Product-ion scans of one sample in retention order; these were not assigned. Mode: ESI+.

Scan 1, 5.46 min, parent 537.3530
peak	M/Z	abundance
1	124.0126	78
2	176.0283	76
3	245.1619	81
4	271.1045	78
5	303.1524	92
6	307.1923	76
7	325.1674	100
8	327.1659	75
9	448.0964	89
10	448.3323	70

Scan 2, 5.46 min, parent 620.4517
peak	M/Z	abundance
1	135.0777	75
2	147.0883	67
3	177.1205	85
4	184.8875	64
5	205.0556	64
6	226.1118	69
7	232.1579	75
8	233.1910	100
9	368.9429	83
10	371.1787	65

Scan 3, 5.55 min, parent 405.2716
peak	M/Z	abundance
1	131.0877	71
2	135.0085	73
3	149.1375	88
4	167.0727	68
5	183.0844	77
6	280.0877	67
7	293.1440	64
8	344.6693	72
9	355.1512	74
10	403.2520	100

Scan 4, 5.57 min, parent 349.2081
peak	M/Z	abundance
1	134.0780	71
2	231.9062	55
3	236.1075	81
4	239.0123	53
5	269.1779	52
6	276.1313	59
7	276.8329	52
8	319.1094	66
9	334.1320	60
10	347.2506	100

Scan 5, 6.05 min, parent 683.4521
peak	M/Z	abundance
1	161.0569	47
2	331.2102	61
3	371.1686	63
4	398.8296	55
5	437.3102	50
6	439.2684	46
7	548.2431	54
8	552.2267	55
9	598.2300	100
10	620.3239	46

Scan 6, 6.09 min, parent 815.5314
peak	M/Z	abundance
1	133.0820	91
2	209.1367	93
3	331.1664	89
4	413.1078	91
5	461.2340	91
6	501.1980	94
7	659.2816	89
8	751.9084	89
9	757.4358	98
10	767.3268	100

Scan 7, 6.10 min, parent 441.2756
peak	M/Z	abundance
1	133.0866	65
2	173.1330	69
3	226.9535	72
4	251.0803	79
5	303.1454	63
6	326.1909	63
7	371.1671	100
8	384.1538	63
9	416.6873	71
10	438.7548	96

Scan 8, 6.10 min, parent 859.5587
peak	M/Z	abundance
1	207.1068	80
2	222.0601	82
3	247.1226	84
4	247.2071	84
5	279.0159	75
6	287.1660	87
7	324.9090	85
8	567.2532	75
9	595.7774	100
10	856.4884	95

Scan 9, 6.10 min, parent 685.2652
peak	M/Z	abundance
1	539.2305	8
2	549.2179	8
3	565.2091	10
4	566.2134	9
5	580.1952	7
6	598.2391	29
7	599.2376	18
8	600.2510	6
9	683.2286	7
10	683.4318	100

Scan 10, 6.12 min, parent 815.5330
peak	M/Z	abundance
1	340.1761	82
2	375.2078	90
3	411.1363	77
4	419.2058	79
5	444.7072	97
6	479.7872	85
7	569.7778	100
8	682.2849	100
9	751.6849	81
10	812.4096	82

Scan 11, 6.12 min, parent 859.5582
peak	M/Z	abundance
1	134.0734	83
2	319.1841	79
3	325.1351	91
4	358.1814	79
5	370.9831	88
6	476.5798	91
7	582.3065	100
8	622.0743	90
9	691.4491	81
10	821.8589	83

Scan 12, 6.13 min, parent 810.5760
peak	M/Z	abundance
1	133.0895	35
2	274.2198	29
3	283.0696	28
4	301.1045	26
5	515.3066	29
6	684.7980	27
7	728.7600	34
8	759.7491	26
9	797.8461	27
10	810.5653	100

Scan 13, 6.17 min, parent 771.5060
peak	M/Z	abundance
1	204.1644	79
2	226.9504	87
3	247.2102	100
4	271.1503	85
5	421.8748	64
6	447.3129	60
7	611.5463	60
8	676.1799	76
9	768.4161	64
10	769.3456	65

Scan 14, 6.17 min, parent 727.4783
peak	M/Z	abundance
1	128.9566	41
2	151.0757	52
3	207.0953	43
4	313.1681	47
5	361.1894	53
6	419.1880	61
7	544.9385	47
8	567.9074	50
9	641.3499	100
10	725.4202	46

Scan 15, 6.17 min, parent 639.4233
peak	M/Z	abundance
1	161.0163	55
2	186.0854	60
3	211.0029	73
4	214.1191	64
5	287.1429	59
6	297.0775	73
7	317.2046	60
8	333.2028	60
9	371.1587	60
10	636.4163	100

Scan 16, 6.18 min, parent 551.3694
peak	M/Z	abundance
1	155.0992	86
2	156.0773	100
3	168.0746	81
4	186.0909	90
5	236.1288	88
6	263.1130	76
7	377.8645	79
8	409.2096	76
9	528.9734	97
10	539.1421	78

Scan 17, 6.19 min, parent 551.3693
peak	M/Z	abundance
1	111.0463	95
2	184.1279	95
3	215.0901	87
4	249.0756	100
5	310.1993	79
6	363.1591	82
7	426.2232	80
8	460.1491	75
9	480.2581	75
10	499.2663	85

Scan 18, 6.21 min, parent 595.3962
peak	M/Z	abundance
1	227.1335	55
2	235.1391	63
3	263.1000	55
4	343.1817	61
5	398.1420	63
6	492.7288	65
7	509.2774	100
8	511.9933	64
9	549.3005	62
10	593.3501	83

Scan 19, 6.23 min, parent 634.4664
peak	M/Z	abundance
1	140.0751	35
2	145.1013	34
3	213.1187	40
4	247.2056	43
5	273.1391	34
6	275.0873	39
7	417.2930	35
8	553.3005	54
9	617.4282	100
10	618.4291	43

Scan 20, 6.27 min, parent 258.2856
peak	M/Z	abundance
1	119.0479	43
2	131.9618	49
3	183.1382	42
4	193.0811	44
5	211.0956	40
6	239.0917	100
7	239.9641	43
8	240.0967	43
9	256.2661	42
10	256.2969	39

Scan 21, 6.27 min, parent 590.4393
peak	M/Z	abundance
1	138.0617	26
2	265.1671	25
3	277.1411	28
4	282.1296	25
5	295.0847	26
6	300.0247	32
7	359.2068	25
8	409.0811	25
9	552.2479	26
10	573.3967	100

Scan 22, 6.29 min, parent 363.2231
peak	M/Z	abundance
1	91.0529	49
2	121.0628	48
3	169.1032	52
4	178.1231	50
5	226.0131	53
6	245.1588	53
7	313.1613	52
8	315.1934	78
9	330.2581	51
10	361.2356	100

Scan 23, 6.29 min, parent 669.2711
peak	M/Z	abundance
1	363.2115	36
2	539.2271	42
3	551.2228	33
4	553.2462	40
5	554.2526	44
6	567.2235	62
7	568.2278	45
8	582.2462	100
9	583.2529	46
10	667.2407	73

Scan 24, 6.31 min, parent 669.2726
peak	M/Z	abundance
1	539.2256	16
2	553.2432	48
3	554.2494	24
4	567.2216	68
5	568.2254	18
6	581.2320	16
7	582.2455	100
8	583.2494	59
9	584.2537	14
10	667.2391	56

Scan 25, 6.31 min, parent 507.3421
peak	M/Z	abundance
1	171.0620	97
2	192.1005	51
3	200.1003	51
4	243.1196	100
5	298.1796	52
6	344.0115	56
7	382.1904	74
8	402.1029	52
9	421.2090	82
10	504.2985	71

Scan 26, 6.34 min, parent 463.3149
peak	M/Z	abundance
1	143.0232	42
2	156.0436	45
3	215.0918	100
4	246.1009	48
5	306.6799	46
6	314.0919	43
7	338.1580	62
8	373.9870	40
9	378.1900	53
10	405.2341	40

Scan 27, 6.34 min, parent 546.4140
peak	M/Z	abundance
1	133.0835	45
2	139.0714	30
3	165.0886	60
4	247.2025	53
5	272.9625	30
6	286.0846	32
7	403.2279	82
8	465.2444	29
9	529.3704	76
10	530.3883	100

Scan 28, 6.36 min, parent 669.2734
peak	M/Z	abundance
1	533.2189	11
2	539.2281	21
3	553.2446	47
4	554.2488	32
5	555.2533	10
6	565.2449	12
7	567.2239	52
8	568.2277	16
9	582.2482	100
10	583.2515	29

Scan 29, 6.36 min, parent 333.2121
peak	M/Z	abundance
1	147.0766	19
2	192.1127	54
3	199.1189	8
4	221.1141	25
5	229.1580	9
6	233.1149	100
7	234.1190	18
8	267.1184	8
9	275.2039	9
10	315.1883	14

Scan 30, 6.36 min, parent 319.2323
peak	M/Z	abundance
1	131.0444	53
2	150.0819	55
3	160.0658	50
4	162.9719	48
5	169.0204	53
6	175.0896	56
7	201.1248	58
8	265.1509	50
9	301.2136	100
10	317.2152	73

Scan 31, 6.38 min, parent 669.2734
peak	M/Z	abundance
1	533.2157	13
2	539.2270	20
3	553.2440	36
4	554.2505	39
5	555.2515	11
6	565.2416	16
7	567.2245	68
8	568.2265	19
9	582.2474	100
10	583.2502	35

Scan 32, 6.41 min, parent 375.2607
peak	M/Z	abundance
1	131.0810	89
2	165.0925	95
3	166.0630	78
4	183.1084	84
5	251.1970	82
6	270.1320	95
7	297.8738	100
8	315.2017	82
9	318.0827	84
10	327.1873	89

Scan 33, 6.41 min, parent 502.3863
peak	M/Z	abundance
1	162.0154	22
2	178.0513	25
3	227.9559	22
4	291.2296	48
5	315.1895	23
6	360.2129	23
7	456.2020	26
8	485.3426	100
9	486.3554	24
10	487.3538	23

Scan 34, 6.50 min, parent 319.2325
peak	M/Z	abundance
1	121.1066	28
2	147.0834	31
3	157.0909	28
4	203.1052	28
5	231.1703	30
6	239.0831	31
7	239.1109	77
8	272.1738	31
9	317.2055	100
10	317.2528	34

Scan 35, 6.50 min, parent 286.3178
peak	M/Z	abundance
1	164.0254	79
2	173.9274	72
3	180.9871	74
4	220.9376	91
5	268.2937	92
6	284.3257	100

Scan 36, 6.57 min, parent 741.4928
peak	M/Z	abundance
1	107.9599	87
2	226.9605	100
3	233.1960	94
4	291.9137	85
5	330.9999	98
6	385.1908	98
7	429.2484	91
8	450.8008	87
9	648.3307	89
10	686.9245	96

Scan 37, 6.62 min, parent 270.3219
peak	M/Z	abundance
1	103.1310	96
2	112.1396	83
3	128.9478	78
4	135.0570	87
5	140.1178	78
6	141.1255	80
7	158.9900	82
8	225.2181	82
9	245.0437	100
10	268.2940	80

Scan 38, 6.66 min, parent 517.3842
peak	M/Z	abundance
1	165.0952	94
2	196.1435	79
3	261.1542	75
4	272.1149	78
5	319.2199	75
6	385.1852	90
7	433.1375	78
8	441.0973	79
9	448.2694	79
10	472.1763	100

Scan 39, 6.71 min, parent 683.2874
peak	M/Z	abundance
1	511.2234	25
2	533.2156	28
3	553.2435	24
4	554.2474	40
5	566.0782	23
6	567.2214	92
7	568.2256	40
8	582.2432	100
9	583.2492	46
10	646.9125	23

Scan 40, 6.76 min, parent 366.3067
peak	M/Z	abundance
1	124.9476	41
2	157.8978	49
3	236.1384	44
4	244.0914	48
5	286.3116	100
6	288.9228	48
7	289.1732	44
8	337.1185	45
9	347.1605	42
10	364.2164	44

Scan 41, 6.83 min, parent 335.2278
peak	M/Z	abundance
1	123.0400	10
2	194.1278	11
3	223.1312	13
4	234.1580	26
5	235.1301	71
6	236.1333	13
7	247.1638	9
8	275.1617	100
9	276.1662	16
10	317.2086	12

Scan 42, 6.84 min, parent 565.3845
peak	M/Z	abundance
1	253.0457	96
2	301.2151	94
3	345.1754	87
4	366.2947	94
5	379.1541	87
6	428.8486	98
7	480.2320	98
8	483.2329	98
9	557.6157	100
10	562.2166	83

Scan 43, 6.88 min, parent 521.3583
peak	M/Z	abundance
1	70.9399	60
2	117.0693	60
3	155.0686	59
4	323.2168	100
5	392.1327	63
6	397.9871	54
7	422.1693	62
8	425.0447	57
9	498.5016	67
10	519.8369	55

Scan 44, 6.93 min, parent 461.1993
peak	M/Z	abundance
1	146.1436	5
2	226.9505	5
3	274.9189	6
4	317.1322	5
5	323.1536	6
6	356.1156	100
7	357.1196	37
8	358.1169	8
9	430.2261	7
10	440.1568	5

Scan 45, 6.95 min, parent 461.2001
peak	M/Z	abundance
1	339.1356	7
2	340.1472	10
3	356.1183	100
4	357.1222	24
5	358.1175	21
6	379.0577	6
7	427.7207	7
8	428.2081	14
9	429.2093	7
10	461.2024	15

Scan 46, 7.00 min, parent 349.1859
peak	M/Z	abundance
1	68.0909	77
2	137.0229	62
3	200.1746	73
4	215.1017	64
5	219.1014	66
6	231.9032	66
7	249.1007	66
8	270.3142	100
9	347.1693	99
10	347.2548	99

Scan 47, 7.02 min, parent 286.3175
peak	M/Z	abundance
1	145.1024	28
2	188.9196	27
3	215.0112	26
4	220.9342	40
5	248.2283	25
6	248.8777	27
7	268.2961	39
8	284.0884	32
9	284.2915	45
10	284.3295	100

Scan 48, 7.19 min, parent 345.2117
peak	M/Z	abundance
1	157.1009	80
2	162.0965	84
3	168.0876	93
4	203.1450	84
5	221.8379	91
6	239.2986	100
7	240.2293	95
8	305.2456	85
9	329.2788	89
10	343.2665	87

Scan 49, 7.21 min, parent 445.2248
peak	M/Z	abundance
1	131.0921	6
2	307.7018	5
3	326.1911	5
4	340.1431	100
5	340.2092	6
6	341.1475	64
7	342.1454	8
8	374.1061	5
9	386.8854	6
10	443.3311	19

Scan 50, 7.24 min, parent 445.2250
peak	M/Z	abundance
1	304.1374	9
2	306.1747	8
3	316.1196	7
4	335.2171	7
5	340.1450	100
6	341.1484	49
7	342.1501	7
8	347.2678	7
9	402.3307	9
10	443.3332	27

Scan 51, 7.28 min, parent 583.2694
peak	M/Z	abundance
1	125.0632	23
2	158.9698	26
3	481.2167	24
4	533.2391	33
5	539.2302	67
6	540.2347	58
7	565.2427	40
8	568.2331	100
9	569.2362	100
10	570.2403	28

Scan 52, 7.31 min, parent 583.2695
peak	M/Z	abundance
1	495.2318	28
2	523.2271	18
3	539.2269	57
4	540.2318	70
5	551.2412	22
6	554.2582	34
7	555.2529	25
8	565.2507	23
9	568.2312	100
10	569.2357	30

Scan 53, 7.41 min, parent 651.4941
peak	M/Z	abundance
1	235.1310	42
2	236.1321	4
3	337.2359	100
4	338.2382	21
5	339.2408	6
6	340.2425	2

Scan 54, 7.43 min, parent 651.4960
peak	M/Z	abundance
1	165.0876	3
2	218.9604	2
3	235.1312	45
4	236.1347	6
5	237.1362	2
6	319.2241	4
7	337.1057	4
8	337.2344	100
9	338.2384	25
10	339.2420	3

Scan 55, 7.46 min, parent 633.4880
peak	M/Z	abundance
1	218.1073	4
2	235.1313	18
3	275.7912	5
4	291.1972	4
5	319.2257	100
6	320.2290	18
7	321.2271	7
8	335.1985	9
9	337.0987	9
10	337.2386	17

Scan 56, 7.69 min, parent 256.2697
peak	M/Z	abundance
1	102.0907	88
2	105.9123	74
3	119.0610	72
4	144.1393	79
5	188.9526	100
6	195.9288	88
7	196.1211	76
8	197.0978	76
9	247.8053	93
10	254.2471	86

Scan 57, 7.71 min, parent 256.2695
peak	M/Z	abundance
1	71.9595	80
2	133.0203	95
3	144.1395	85
4	145.1016	100
5	145.8914	92
6	148.0386	93
7	178.9888	82
8	193.1726	82
9	202.1254	87
10	254.1649	83

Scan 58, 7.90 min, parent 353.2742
peak	M/Z	abundance
1	163.1060	36
2	166.0916	36
3	208.1438	39
4	249.1442	68
5	263.1637	61
6	283.9549	38
7	296.2969	48
8	303.1738	40
9	350.2565	41
10	351.2500	100

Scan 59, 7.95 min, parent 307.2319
peak	M/Z	abundance
1	165.1566	20
2	224.0966	19
3	242.1829	19
4	245.0500	20
5	259.2448	22
6	278.1792	19
7	285.1165	22
8	289.1765	19
9	305.1276	19
10	305.1589	100

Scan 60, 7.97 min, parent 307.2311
peak	M/Z	abundance
1	165.0928	21
2	173.0627	18
3	207.1330	23
4	221.1570	18
5	223.9091	19
6	249.0133	28
7	286.8833	19
8	289.1327	19
9	305.1229	19
10	305.1580	100

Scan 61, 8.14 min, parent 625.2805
peak	M/Z	abundance
1	451.2094	71
2	465.2244	81
3	466.2371	40
4	493.2607	40
5	504.2462	61
6	521.2526	71
7	537.2349	48
8	538.2582	100
9	565.2427	95
10	623.2498	63

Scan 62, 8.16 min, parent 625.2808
peak	M/Z	abundance
1	451.2137	75
2	465.2260	34
3	466.2342	54
4	493.2601	52
5	503.2464	35
6	521.2550	47
7	523.2339	41
8	538.2567	100
9	547.2339	34
10	565.2434	46

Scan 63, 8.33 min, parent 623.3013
peak	M/Z	abundance
1	478.2656	48
2	485.2386	39
3	505.2215	44
4	531.2215	43
5	532.2488	42
6	535.2272	68
7	550.2515	48
8	551.2590	54
9	559.2339	66
10	605.2823	100

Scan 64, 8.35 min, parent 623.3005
peak	M/Z	abundance
1	461.2735	51
2	476.2216	100
3	515.2454	66
4	531.2395	53
5	533.2613	81
6	550.2555	72
7	551.2610	78
8	552.2681	56
9	559.2351	68
10	578.2471	67

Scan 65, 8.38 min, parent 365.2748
peak	M/Z	abundance
1	149.0962	10
2	165.0493	14
3	172.1292	11
4	222.1584	12
5	237.1497	14
6	263.1620	100
7	286.3096	14
8	299.1970	12
9	347.2582	22
10	363.2379	11

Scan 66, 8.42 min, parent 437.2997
peak	M/Z	abundance
1	196.0319	91
2	285.2437	82
3	288.9220	81
4	302.9135	84
5	306.2548	77
6	323.2505	91
7	350.9118	100
8	389.8309	88
9	405.8312	84
10	435.2716	89

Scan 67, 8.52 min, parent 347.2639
peak	M/Z	abundance
1	162.9363	81
2	235.1452	75
3	269.0310	96
4	271.2651	100
5	280.9941	75
6	282.8989	100
7	309.2432	83
8	345.1014	90
9	345.1310	83
10	345.2322	94

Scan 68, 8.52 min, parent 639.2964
peak	M/Z	abundance
1	466.2235	27
2	493.2489	32
3	494.2646	31
4	503.2408	30
5	521.2644	34
6	522.2582	45
7	537.2501	28
8	538.2492	55
9	539.2693	29
10	565.2434	100

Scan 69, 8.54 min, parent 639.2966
peak	M/Z	abundance
1	451.2167	41
2	465.2300	45
3	466.2364	74
4	494.2600	33
5	503.2513	52
6	521.2525	53
7	523.2305	46
8	538.2568	100
9	565.2414	44
10	566.2426	37

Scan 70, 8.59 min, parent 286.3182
peak	M/Z	abundance
1	100.8576	52
2	149.0715	47
3	243.0255	46
4	243.2541	46
5	248.9874	51
6	249.0345	52
7	259.8785	46
8	261.2464	60
9	269.2952	44
10	284.3222	100

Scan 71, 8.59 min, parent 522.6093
peak	M/Z	abundance
1	149.0618	39
2	198.0738	56
3	235.0656	40
4	270.3118	100
5	271.3181	39
6	299.8864	46
7	309.1659	38
8	336.2523	39
9	434.8656	44
10	441.3807	38

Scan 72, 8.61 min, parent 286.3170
peak	M/Z	abundance
1	90.9770	52
2	142.0182	47
3	235.2094	40
4	243.9389	50
5	248.2504	38
6	268.2986	42
7	269.3021	38
8	284.1389	52
9	284.2894	100
10	284.3297	45

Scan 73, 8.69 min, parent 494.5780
peak	M/Z	abundance
1	166.0426	71
2	200.9216	61
3	225.2569	73
4	226.9518	100
5	288.9207	67
6	297.3145	73
7	303.1283	61
8	413.2595	67
9	451.2856	74
10	471.3419	71

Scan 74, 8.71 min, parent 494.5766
peak	M/Z	abundance
1	167.0932	44
2	201.1163	54
3	220.9335	42
4	226.9520	42
5	284.1725	56
6	285.1160	48
7	288.9204	100
8	343.0270	40
9	378.0894	58
10	460.8284	48

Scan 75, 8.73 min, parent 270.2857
peak	M/Z	abundance
1	155.1115	72
2	156.1120	100
3	193.0892	94
4	205.1637	96
5	205.1922	74
6	228.2263	91
7	238.1944	72
8	254.2975	76

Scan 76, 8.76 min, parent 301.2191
peak	M/Z	abundance
1	131.1035	15
2	137.1278	14
3	169.0901	14
4	217.9658	18
5	240.2361	15
6	257.2516	62
7	258.2512	100
8	276.2139	15
9	276.2536	12
10	299.1771	19

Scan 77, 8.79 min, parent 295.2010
peak	M/Z	abundance
1	102.0947	10
2	151.1541	11
3	155.0646	11
4	160.1315	25
5	239.2335	32
6	257.2474	100
7	258.2484	12
8	293.1665	10
9	293.2082	12
10	293.2441	23

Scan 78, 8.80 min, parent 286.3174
peak	M/Z	abundance
1	125.1211	10
2	126.0892	13
3	142.0752	12
4	220.9418	11
5	242.0033	13
6	260.0908	9
7	269.3078	14
8	279.9146	9
9	284.2935	100

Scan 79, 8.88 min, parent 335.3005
peak	M/Z	abundance
1	127.0720	82
2	129.0675	79
3	133.8707	79
4	225.1045	79
5	238.0964	100
6	269.9556	100
7	313.1965	80
8	317.7812	89
9	333.2850	80
10	333.3322	93

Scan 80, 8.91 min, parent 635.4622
peak	M/Z	abundance
1	226.9495	17
2	362.9351	16
3	430.9222	17
4	465.2322	35
5	480.2498	39
6	521.2512	26
7	565.2411	100
8	566.2490	30
9	580.2527	21
10	607.2476	13

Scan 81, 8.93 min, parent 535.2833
peak	M/Z	abundance
1	385.1296	29
2	397.3521	32
3	420.2263	32
4	435.2559	29
5	436.2591	34
6	447.2148	95
7	459.1676	28
8	506.2312	38
9	507.2690	49
10	508.2780	100

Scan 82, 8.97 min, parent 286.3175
peak	M/Z	abundance
1	173.1543	10
2	175.0977	9
3	207.1358	9
4	220.9380	18
5	254.8094	10
6	255.0064	9
7	261.9462	9
8	270.9313	11
9	284.2947	100
10	284.3323	15

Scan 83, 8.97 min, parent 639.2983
peak	M/Z	abundance
1	408.2729	22
2	421.2587	26
3	465.2292	38
4	480.2470	26
5	521.2511	32
6	549.2515	27
7	565.2426	100
8	567.2654	25
9	636.4678	33
10	637.3029	44

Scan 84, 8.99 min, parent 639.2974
peak	M/Z	abundance
1	467.2338	19
2	480.2501	17
3	522.2568	17
4	532.2329	19
5	550.2507	17
6	559.2313	17
7	565.2419	47
8	566.2537	28
9	605.2761	26
10	637.3050	100

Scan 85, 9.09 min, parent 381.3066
peak	M/Z	abundance
1	109.1019	100
2	127.1349	60
3	155.1118	65
4	175.9597	73
5	239.2385	64
6	282.9025	53
7	295.2489	53
8	310.3538	58
9	312.1972	53
10	359.2559	61

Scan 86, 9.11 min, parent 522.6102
peak	M/Z	abundance
1	157.1060	42
2	204.9788	40
3	233.0808	47
4	270.3352	54
5	288.9218	44
6	398.9131	42
7	482.2494	55
8	485.2916	49
9	495.3788	38
10	520.5792	100

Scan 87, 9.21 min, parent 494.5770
peak	M/Z	abundance
1	226.9509	100
2	273.1624	34
3	288.9145	36
4	289.9070	33
5	319.6743	33
6	332.8883	33
7	392.3527	36
8	426.0867	42
9	491.3147	34
10	491.8092	39

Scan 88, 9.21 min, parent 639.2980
peak	M/Z	abundance
1	423.2417	51
2	451.2053	100
3	465.2204	50
4	466.2291	68
5	503.2366	51
6	505.2615	53
7	507.2707	71
8	535.2617	63
9	536.2670	58
10	553.2729	59

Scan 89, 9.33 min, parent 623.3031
peak	M/Z	abundance
1	226.9495	42
2	236.1655	28
3	477.2333	29
4	486.2166	41
5	545.2546	88
6	546.2582	33
7	573.2402	100
8	574.2554	26
9	590.7748	30
10	605.2701	62

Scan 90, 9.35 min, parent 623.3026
peak	M/Z	abundance
1	158.9652	45
2	459.2230	30
3	476.2160	34
4	485.2303	45
5	499.1937	34
6	545.2527	83
7	546.2527	100
8	573.2474	60
9	574.2538	57
10	605.2790	63

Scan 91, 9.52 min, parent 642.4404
peak	M/Z	abundance
1	161.1049	45
2	226.9465	57
3	256.1229	46
4	383.1408	49
5	416.3831	45
6	437.2228	54
7	639.2862	61
8	639.4030	53
9	639.9421	97
10	640.4271	100

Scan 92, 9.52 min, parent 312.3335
peak	M/Z	abundance
1	72.9096	76
2	176.8955	78
3	196.0209	78
4	276.2970	100
5	310.3078	92
6	310.3469	74

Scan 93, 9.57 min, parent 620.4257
peak	M/Z	abundance
1	144.0769	76
2	240.0654	79
3	263.1321	100
4	331.9452	81
5	367.1745	68
6	417.2192	76
7	430.9111	75
8	467.2581	73
9	617.9159	68
10	618.4347	67

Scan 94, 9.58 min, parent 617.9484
peak	M/Z	abundance
1	188.0969	83
2	215.0985	85
3	257.2607	82
4	272.1307	82
5	337.0920	80
6	339.0827	83
7	441.2719	77
8	483.2759	88
9	561.6591	100
10	616.4044	75

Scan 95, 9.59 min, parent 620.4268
peak	M/Z	abundance
1	120.9882	41
2	140.9693	41
3	177.0064	46
4	226.9569	59
5	408.2357	46
6	487.3315	48
7	522.5980	50
8	586.4771	43
9	610.9556	45
10	617.4456	100

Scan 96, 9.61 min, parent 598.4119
peak	M/Z	abundance
1	151.0172	35
2	294.9378	57
3	303.9016	42
4	391.6958	37
5	461.2772	45
6	468.0468	40
7	555.2738	53
8	557.8746	35
9	587.9105	60
10	595.9201	100

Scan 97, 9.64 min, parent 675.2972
peak	M/Z	abundance
1	198.0292	25
2	352.2849	32
3	430.9076	25
4	565.2804	42
5	566.2819	27
6	573.2563	36
7	584.2429	35
8	587.2577	100
9	588.2680	80
10	589.2709	51

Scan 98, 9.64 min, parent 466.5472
peak	M/Z	abundance
1	156.9587	56
2	158.9572	52
3	226.9565	53
4	270.2488	70
5	282.1396	62
6	329.2498	52
7	404.8333	60
8	430.2716	52
9	464.3600	91
10	464.3918	100

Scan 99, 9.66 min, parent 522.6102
peak	M/Z	abundance
1	151.8617	36
2	173.0699	32
3	228.1059	32
4	270.3127	100
5	375.1416	33
6	412.2622	33
7	474.2574	38
8	492.5777	33
9	511.3576	34
10	520.5765	34

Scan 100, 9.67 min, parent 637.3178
peak	M/Z	abundance
1	158.9651	24
2	226.9517	33
3	430.9029	19
4	473.2339	18
5	559.2681	100
6	560.2712	27
7	587.2596	27
8	588.2545	21
9	619.2843	31
10	620.2903	32

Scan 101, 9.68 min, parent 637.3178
peak	M/Z	abundance
1	226.9512	35
2	362.9240	26
3	430.9099	21
4	503.2523	22
5	559.2707	100
6	560.2711	35
7	587.2686	27
8	588.2689	22
9	619.2904	46
10	620.2918	24

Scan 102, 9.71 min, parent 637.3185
peak	M/Z	abundance
1	226.9510	33
2	362.9230	25
3	430.9170	24
4	545.2576	27
5	559.2683	100
6	560.2718	40
7	587.2630	33
8	588.2582	19
9	619.2904	69
10	620.2952	31

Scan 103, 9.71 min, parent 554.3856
peak	M/Z	abundance
1	142.9446	90
2	177.0992	60
3	226.9601	63
4	298.1660	62
5	458.3195	57
6	507.3744	57
7	543.3881	60
8	543.9031	56
9	551.3575	100
10	552.8698	56

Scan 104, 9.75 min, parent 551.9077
peak	M/Z	abundance
1	243.1778	81
2	400.8230	68
3	417.2361	77
4	441.3436	75
5	470.3441	67
6	474.3147	68
7	487.2661	83
8	519.3145	72
9	527.9855	67
10	543.8801	100

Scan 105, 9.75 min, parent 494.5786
peak	M/Z	abundance
1	158.9698	31
2	226.9535	100
3	243.9574	30
4	268.3068	35
5	289.9218	34
6	362.9336	52
7	404.7932	31
8	427.9094	32
9	430.2344	30
10	445.0262	40

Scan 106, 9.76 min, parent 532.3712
peak	M/Z	abundance
1	158.9673	76
2	226.9500	79
3	232.1336	57
4	237.0533	44
5	467.1985	59
6	495.3474	46
7	528.8454	49
8	529.8189	77
9	530.3584	70
10	530.3960	100

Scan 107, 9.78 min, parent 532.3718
peak	M/Z	abundance
1	226.9509	89
2	254.1379	47
3	275.1466	40
4	430.9189	54
5	466.2197	40
6	521.3696	47
7	529.3674	63
8	529.8827	100
9	530.3774	94
10	530.5295	42

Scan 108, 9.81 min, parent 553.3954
peak	M/Z	abundance
1	121.1110	44
2	232.1306	53
3	455.3081	40
4	488.3255	41
5	535.4151	39
6	551.3339	100
7	551.4050	45
8	551.5932	46
9	551.6306	52
10	551.8318	45

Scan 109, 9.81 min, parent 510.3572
peak	M/Z	abundance
1	128.9657	7
2	237.8170	8
3	287.0278	8
4	308.1488	9
5	313.2705	7
6	373.2021	7
7	462.8727	8
8	507.3232	12
9	507.8141	7
10	508.5808	100

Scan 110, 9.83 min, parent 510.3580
peak	M/Z	abundance
1	308.8899	10
2	318.8038	7
3	442.7412	8
4	490.5445	7
5	491.3805	7
6	499.3571	13
7	507.7951	7
8	508.3255	14
9	508.3593	11
10	508.5825	100

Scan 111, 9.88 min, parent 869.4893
peak	M/Z	abundance
1	226.9522	38
2	270.9847	29
3	401.0388	26
4	471.1309	29
5	583.2477	100
6	625.2597	32
7	655.2753	38
8	767.3622	46
9	768.3585	27
10	867.4550	38

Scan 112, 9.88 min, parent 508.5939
peak	M/Z	abundance
1	127.0767	63
2	215.1138	77
3	235.1394	66
4	254.1395	75
5	284.2975	80
6	373.9104	100
7	382.1755	71
8	448.3709	69
9	493.5559	77
10	506.5794	95

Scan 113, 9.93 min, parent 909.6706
peak	M/Z	abundance
1	158.9627	40
2	168.8751	34
3	226.9524	100
4	227.1269	26
5	237.0436	22
6	430.9128	38
7	634.8715	28
8	635.8834	24
9	770.8590	37
10	906.5967	24

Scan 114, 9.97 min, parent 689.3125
peak	M/Z	abundance
1	306.8957	21
2	313.2763	23
3	543.2750	42
4	588.2640	40
5	598.2567	38
6	601.2767	100
7	602.2842	75
8	603.2899	27
9	625.2400	20
10	685.4333	25

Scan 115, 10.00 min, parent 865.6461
peak	M/Z	abundance
1	226.9495	51
2	286.9784	54
3	387.0317	63
4	459.0570	58
5	583.2505	77
6	655.2736	100
7	725.3176	60
8	755.3675	49
9	767.3550	90
10	768.3563	56

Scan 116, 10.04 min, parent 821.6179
peak	M/Z	abundance
1	173.1302	26
2	226.9534	100
3	294.9371	34
4	323.2247	26
5	356.9239	30
6	362.9232	44
7	430.9131	33
8	581.4771	28
9	686.4409	25
10	819.4266	27

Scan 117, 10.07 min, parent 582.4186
peak	M/Z	abundance
1	158.9653	41
2	221.0941	50
3	226.9553	100
4	437.0595	42
5	447.3545	43
6	447.8996	67
7	456.2378	40
8	547.3610	51
9	579.3427	47
10	580.4390	48

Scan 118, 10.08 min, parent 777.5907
peak	M/Z	abundance
1	158.9645	88
2	184.0709	76
3	272.1898	93
4	328.2606	83
5	478.3099	81
6	494.5560	100
7	575.7831	76
8	598.3754	90
9	627.3838	90
10	774.9082	76

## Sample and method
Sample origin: Cyanobacteria
Mass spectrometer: maXis
Study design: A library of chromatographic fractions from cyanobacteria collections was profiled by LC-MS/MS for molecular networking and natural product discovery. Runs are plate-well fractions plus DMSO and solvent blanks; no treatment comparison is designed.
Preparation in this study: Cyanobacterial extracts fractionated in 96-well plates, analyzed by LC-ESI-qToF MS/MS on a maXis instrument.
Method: LC-ESI-qToF MS/MS, maXis
Title: Cyanobacteria
